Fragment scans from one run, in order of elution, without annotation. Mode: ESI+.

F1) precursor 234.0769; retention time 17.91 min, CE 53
ProductMz, intensity [%]
210.899, 100
187.883, 80
62.929, 74
169.872, 7
192.887, 7
211.902, 3

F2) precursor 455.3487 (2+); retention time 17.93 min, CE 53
ProductMz, intensity [%]
455.349, 100
100.112, 85
436.336, 55
211.152, 46
210.149, 45
209.165, 43
210.168, 38
101.116, 24
137.071, 21
337.231, 19
83.086, 17
327.284, 15
437.339, 13
227.195, 12

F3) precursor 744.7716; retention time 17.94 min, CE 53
ProductMz, intensity [%]
683.935, 100
729.072, 70
684.261, 65
684.149, 64
684.038, 64
586.829, 43
586.571, 30
500.359, 28
684.477, 27
697.710, 27
594.019, 26
740.231, 25
697.258, 25
684.369, 24

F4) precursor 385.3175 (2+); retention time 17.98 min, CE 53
ProductMz, intensity [%]
340.260, 100
679.512, 94
100.112, 60
210.149, 59
680.516, 46
340.760, 41
55.054, 36
209.165, 31
182.155, 23
92.058, 20
343.308, 18
74.097, 16
83.086, 15
83.049, 11

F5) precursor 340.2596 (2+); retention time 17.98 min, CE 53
ProductMz, intensity [%]
100.112, 100
276.728, 53
210.149, 49
340.259, 45
277.229, 42
343.306, 38
182.154, 30
227.175, 27
209.165, 23
83.086, 19
344.310, 18
213.178, 18
452.360, 17
331.756, 15

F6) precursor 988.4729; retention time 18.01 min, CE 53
ProductMz, intensity [%]
957.453, 100
808.402, 91
709.339, 88
809.415, 83
581.286, 76
972.278, 72
470.227, 72
956.461, 70
875.443, 64
450.243, 64
871.242, 60
930.104, 59
896.431, 58

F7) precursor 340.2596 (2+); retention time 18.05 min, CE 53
ProductMz, intensity [%]
100.112, 100
340.259, 85
276.728, 83
210.149, 60
343.306, 46
227.175, 35
182.154, 33
277.229, 30
213.178, 29
452.359, 25
209.165, 24
331.254, 21
55.054, 18
83.086, 18

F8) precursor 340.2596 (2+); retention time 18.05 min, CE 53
ProductMz, intensity [%]
100.112, 100
340.259, 73
276.728, 70
210.149, 52
343.306, 47
227.175, 35
182.154, 32
277.229, 29
452.359, 26
213.178, 24
209.165, 22
331.254, 19
83.086, 18
111.044, 16

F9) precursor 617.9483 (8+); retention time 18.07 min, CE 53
ProductMz, intensity [%]
689.934, 100
599.402, 82
600.407, 79
690.079, 70
569.258, 68
675.869, 63
676.036, 62
788.424, 57
690.222, 44
707.217, 43
657.026, 40
619.482, 36
676.204, 35
788.629, 32

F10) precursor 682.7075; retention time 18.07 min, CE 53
ProductMz, intensity [%]
663.511, 100
664.507, 27
437.333, 26
436.336, 25
676.362, 18
454.371, 13
674.705, 12
453.359, 12
656.929, 11
654.348, 11
568.913, 11
452.359, 10

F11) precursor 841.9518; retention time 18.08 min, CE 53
ProductMz, intensity [%]
797.913, 100
795.400, 99
837.181, 93
742.364, 89
797.036, 89
717.924, 88

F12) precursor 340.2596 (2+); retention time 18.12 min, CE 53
ProductMz, intensity [%]
100.112, 100
276.728, 77
340.259, 66
210.149, 52
343.306, 43
227.175, 34
182.154, 32
277.229, 32
213.178, 25
452.359, 23
209.165, 22
83.086, 19
331.254, 18
111.044, 15

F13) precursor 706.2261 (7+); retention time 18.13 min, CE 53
ProductMz, intensity [%]
706.228, 100
788.833, 20
2555.297, 20
3622.456, 20
788.625, 20
656.860, 17
4724.089, 17
2140.173, 15
774.424, 14
1694.669, 13
697.935, 13
3244.959, 13
675.869, 12
776.552, 12

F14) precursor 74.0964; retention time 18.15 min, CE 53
ProductMz, intensity [%]
74.096, 100

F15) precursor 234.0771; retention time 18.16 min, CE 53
ProductMz, intensity [%]
210.899, 100
187.883, 83
62.929, 78
169.872, 7
192.887, 7
211.902, 3

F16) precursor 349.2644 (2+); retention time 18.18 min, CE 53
ProductMz, intensity [%]
100.112, 100
340.259, 64
210.149, 57
276.728, 55
343.307, 47
349.264, 40
55.055, 33
213.178, 32
182.154, 31
277.230, 27
340.760, 27
83.086, 27
209.166, 24
227.175, 24

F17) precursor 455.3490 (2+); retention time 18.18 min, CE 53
ProductMz, intensity [%]
455.349, 100
100.112, 85
436.336, 57
210.149, 48
209.165, 46
210.168, 43
211.152, 42
101.115, 28
137.071, 22
337.231, 17
327.284, 17
83.086, 15
437.340, 13
227.195, 13

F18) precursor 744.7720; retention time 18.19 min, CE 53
ProductMz, intensity [%]
500.358, 100
684.037, 95
683.809, 92
696.596, 62
602.353, 60
682.266, 47

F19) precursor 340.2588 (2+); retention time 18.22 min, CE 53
ProductMz, intensity [%]
100.112, 100
276.728, 55
210.149, 51
340.259, 49
277.229, 49
343.306, 36
227.175, 31
182.154, 27
213.178, 24
209.165, 23
452.359, 20
83.086, 20
344.309, 17
331.756, 15

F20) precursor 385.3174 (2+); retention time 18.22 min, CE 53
ProductMz, intensity [%]
679.511, 100
340.259, 67
100.112, 54
210.149, 41
680.512, 34
340.760, 30
55.054, 28
209.165, 26
343.307, 13
182.154, 12
227.175, 12
276.728, 11
74.096, 10
83.086, 10

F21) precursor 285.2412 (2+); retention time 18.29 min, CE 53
ProductMz, intensity [%]
285.241, 100
100.112, 55
212.096, 22
59.061, 15
343.307, 13
249.184, 13
55.054, 12
164.930, 12
209.165, 11
161.096, 11
227.175, 10
239.105, 9
213.178, 9
83.086, 8

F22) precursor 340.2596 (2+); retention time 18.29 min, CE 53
ProductMz, intensity [%]
100.112, 100
340.259, 82
276.728, 74
210.149, 53
343.307, 41
227.175, 34
182.154, 31
452.360, 26
277.229, 24
213.178, 23
209.165, 21
331.254, 20
83.086, 17
111.044, 12

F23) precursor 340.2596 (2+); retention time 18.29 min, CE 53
ProductMz, intensity [%]
100.112, 100
340.259, 86
276.728, 74
210.149, 59
343.307, 45
227.175, 35
182.154, 31
277.229, 31
213.178, 27
452.359, 25
209.165, 22
331.254, 20
83.086, 20
111.044, 14

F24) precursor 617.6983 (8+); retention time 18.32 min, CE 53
ProductMz, intensity [%]
600.407, 100
690.074, 84
689.935, 83
569.260, 71
619.479, 61
689.794, 55
707.215, 48
676.036, 47
764.237, 46
690.211, 41
707.050, 41
675.868, 40
657.026, 40
657.357, 39

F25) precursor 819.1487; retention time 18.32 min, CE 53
ProductMz, intensity [%]
769.546, 100
817.435, 92
763.531, 85
590.375, 78
590.281, 76
668.402, 71
559.303, 68

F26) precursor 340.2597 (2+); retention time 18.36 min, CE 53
ProductMz, intensity [%]
100.112, 100
340.259, 73
276.728, 72
210.149, 53
343.306, 43
227.175, 35
182.154, 32
277.229, 31
213.178, 23
452.359, 23
209.165, 22
83.086, 18
331.254, 18
111.044, 14

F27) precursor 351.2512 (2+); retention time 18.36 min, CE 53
ProductMz, intensity [%]
351.250, 100
100.112, 44
210.149, 20
55.054, 15
342.244, 15
277.228, 13
340.761, 12
287.719, 12
182.155, 10
474.340, 10
552.447, 9
92.056, 9
223.013, 8
74.096, 8

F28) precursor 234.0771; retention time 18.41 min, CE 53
ProductMz, intensity [%]
210.899, 100
187.883, 79
62.929, 77
169.872, 7
192.888, 6
211.902, 3
151.861, 3

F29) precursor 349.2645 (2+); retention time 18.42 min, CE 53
ProductMz, intensity [%]
100.112, 100
276.728, 72
210.149, 56
340.259, 55
343.306, 45
349.265, 37
55.054, 32
227.176, 29
340.759, 29
182.154, 28
213.178, 25
209.165, 24
83.086, 22
452.359, 22

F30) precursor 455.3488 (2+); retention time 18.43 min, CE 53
ProductMz, intensity [%]
455.349, 100
100.112, 98
436.336, 59
209.165, 50
211.152, 47
210.149, 43
210.168, 43
101.116, 27
337.231, 21
137.071, 19
327.283, 19
83.086, 14
227.195, 14
226.192, 14

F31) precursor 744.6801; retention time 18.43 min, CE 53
ProductMz, intensity [%]
684.039, 100
683.814, 79
684.159, 67
684.375, 66
743.130, 53
683.925, 52
684.267, 43
684.485, 42
680.151, 35
635.353, 29
550.928, 26

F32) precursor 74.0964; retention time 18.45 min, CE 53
ProductMz, intensity [%]
74.096, 100
58.065, 1

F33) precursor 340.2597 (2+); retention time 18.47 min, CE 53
ProductMz, intensity [%]
100.112, 100
276.728, 56
340.259, 53
210.149, 53
277.229, 51
343.306, 42
227.175, 32
182.154, 30
452.359, 23
213.178, 20
83.086, 20
209.165, 19
344.310, 16
453.360, 14

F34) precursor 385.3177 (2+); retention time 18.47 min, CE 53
ProductMz, intensity [%]
679.510, 100
340.260, 68
100.112, 67
680.513, 51
210.149, 47
340.760, 37
55.055, 34
209.165, 21
227.176, 17
83.086, 14
452.357, 13
111.044, 13
343.309, 13
92.061, 12

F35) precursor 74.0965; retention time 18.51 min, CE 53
ProductMz, intensity [%]
74.096, 100

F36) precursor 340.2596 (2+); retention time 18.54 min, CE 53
ProductMz, intensity [%]
100.112, 100
276.728, 87
340.259, 83
210.149, 58
343.307, 49
227.175, 34
277.229, 32
182.154, 31
213.178, 27
452.360, 25
209.165, 23
83.086, 20
331.254, 20
111.044, 14

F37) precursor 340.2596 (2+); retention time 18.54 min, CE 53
ProductMz, intensity [%]
100.112, 100
276.728, 75
340.260, 73
210.149, 51
343.307, 45
227.175, 35
213.178, 30
182.154, 30
277.229, 28
452.360, 25
209.165, 23
83.086, 21
331.254, 19
111.044, 15

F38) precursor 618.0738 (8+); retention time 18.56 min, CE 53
ProductMz, intensity [%]
600.403, 100
690.212, 95
690.079, 92
657.354, 88
569.257, 81
676.205, 68
690.505, 60
657.023, 57
707.049, 50
788.424, 49
675.871, 47
675.706, 45
788.625, 41
788.224, 38

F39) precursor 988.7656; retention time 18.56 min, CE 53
ProductMz, intensity [%]
954.937, 100
581.279, 96
450.242, 89
955.474, 83
709.337, 81
808.408, 80
488.207, 80
470.225, 74
940.240, 72
957.491, 71
471.232, 69
908.501, 65
936.152, 64
885.412, 62

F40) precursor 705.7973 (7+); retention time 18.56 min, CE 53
ProductMz, intensity [%]
788.625, 100
705.802, 97
774.220, 82
811.037, 74
888.481, 70
788.031, 66
673.216, 60
703.509, 58
697.087, 57
811.456, 57
703.379, 55
734.221, 55
657.019, 53
545.936, 45

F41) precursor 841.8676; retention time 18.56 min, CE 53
ProductMz, intensity [%]
794.418, 100
826.643, 72
788.969, 62
779.729, 61
829.252, 52
426.446, 45
523.334, 44

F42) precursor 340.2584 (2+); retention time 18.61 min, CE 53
ProductMz, intensity [%]
100.112, 100
340.259, 68
276.728, 59
210.149, 49
343.307, 44
182.154, 32
227.175, 31
213.178, 28
209.165, 27
277.229, 24
83.086, 24
452.359, 22
331.254, 16
111.044, 14

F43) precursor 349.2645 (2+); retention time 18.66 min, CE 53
ProductMz, intensity [%]
100.112, 100
276.728, 68
210.149, 65
340.260, 61
343.306, 56
227.176, 43
349.265, 42
55.054, 39
340.759, 34
452.360, 32
182.154, 29
277.229, 28
83.086, 22
213.178, 21

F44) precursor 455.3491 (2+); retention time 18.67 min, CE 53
ProductMz, intensity [%]
455.349, 100
100.112, 93
436.336, 59
209.165, 45
210.168, 45
211.152, 43
210.149, 43
101.115, 30
137.071, 22
337.232, 19
83.086, 16
327.284, 14
182.154, 13
437.338, 13

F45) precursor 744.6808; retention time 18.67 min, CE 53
ProductMz, intensity [%]
683.926, 100
684.038, 64
684.151, 58
743.136, 42
586.578, 42
698.604, 37
481.492, 34
684.499, 32
435.942, 25

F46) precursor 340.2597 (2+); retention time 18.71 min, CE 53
ProductMz, intensity [%]
100.112, 100
276.728, 55
277.229, 52
210.149, 50
340.259, 49
343.307, 39
227.175, 34
182.154, 30
209.165, 23
213.178, 20
452.360, 20
344.310, 20
83.086, 19
453.362, 15

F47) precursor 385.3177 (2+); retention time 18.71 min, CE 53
ProductMz, intensity [%]
679.512, 100
340.259, 58
100.112, 57
210.149, 38
680.514, 37
340.762, 33
55.055, 32
209.165, 26
92.058, 17
227.175, 12
452.361, 10
343.307, 10
74.096, 10
83.086, 10

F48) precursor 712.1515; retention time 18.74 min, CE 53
ProductMz, intensity [%]
613.196, 100
400.775, 96

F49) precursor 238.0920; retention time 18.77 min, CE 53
ProductMz, intensity [%]
214.895, 100
64.927, 90
191.879, 77
189.881, 12
212.897, 11
62.929, 9
196.884, 8
235.913, 7
213.900, 6
173.868, 5
215.898, 3

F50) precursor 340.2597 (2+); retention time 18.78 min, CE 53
ProductMz, intensity [%]
100.112, 100
340.259, 94
276.728, 86
210.149, 59
343.307, 47
227.175, 36
277.229, 32
182.154, 32
213.178, 29
452.360, 26
331.254, 23
83.086, 22
209.165, 21
55.054, 15

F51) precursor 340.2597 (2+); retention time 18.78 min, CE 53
ProductMz, intensity [%]
100.112, 100
276.728, 75
340.259, 75
210.149, 52
343.307, 45
182.154, 33
227.175, 31
213.178, 30
452.359, 28
277.229, 27
209.165, 24
83.086, 18
331.254, 17
111.044, 14

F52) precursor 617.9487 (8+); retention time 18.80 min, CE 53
ProductMz, intensity [%]
707.048, 100
569.260, 95
657.024, 77
600.400, 76
690.075, 70
706.879, 66
676.038, 59
689.932, 56
599.404, 52
707.215, 50
694.539, 50
764.234, 50
707.382, 42
764.069, 40

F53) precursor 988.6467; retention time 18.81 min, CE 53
ProductMz, intensity [%]
963.467, 100
900.838, 89
909.005, 84
709.335, 81
970.211, 81
939.167, 74
796.846, 67
965.264, 67
969.883, 67
410.016, 62
471.752, 55

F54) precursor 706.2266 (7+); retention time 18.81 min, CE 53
ProductMz, intensity [%]
706.227, 100
788.227, 33
675.868, 29
886.356, 26
788.431, 23
363.017, 19
2683.344, 16
691.078, 16
2864.719, 15
788.830, 15
701.792, 15
1640.954, 14
788.031, 12
629.564, 11

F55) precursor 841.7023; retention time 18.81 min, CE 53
ProductMz, intensity [%]
794.407, 100
813.439, 92
829.353, 90
454.242, 85
513.405, 70
834.539, 68
664.596, 49

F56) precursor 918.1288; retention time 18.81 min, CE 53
ProductMz, intensity [%]
794.398, 100
878.915, 93
681.090, 72
672.664, 66

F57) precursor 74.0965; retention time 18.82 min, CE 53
ProductMz, intensity [%]
74.097, 100
58.065, 1

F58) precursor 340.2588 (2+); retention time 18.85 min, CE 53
ProductMz, intensity [%]
100.112, 100
340.259, 82
276.728, 76
210.149, 57
343.306, 46
227.175, 36
182.154, 31
277.229, 31
213.178, 26
452.359, 24
209.165, 22
83.086, 20
331.254, 20
111.044, 13

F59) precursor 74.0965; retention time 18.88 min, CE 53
ProductMz, intensity [%]
74.096, 100

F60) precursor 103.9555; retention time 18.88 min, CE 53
ProductMz, intensity [%]
62.929, 100
60.081, 12
58.065, 8

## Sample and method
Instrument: Thermo Q Exactive Orbitrap
Run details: method: MS/MS positive mode; run type: pooled QC; chromatography: HILIC; SeQuant ZIC-pHILIC (150 x 4.2 mm, 5 um); material: Cultured cells
Study: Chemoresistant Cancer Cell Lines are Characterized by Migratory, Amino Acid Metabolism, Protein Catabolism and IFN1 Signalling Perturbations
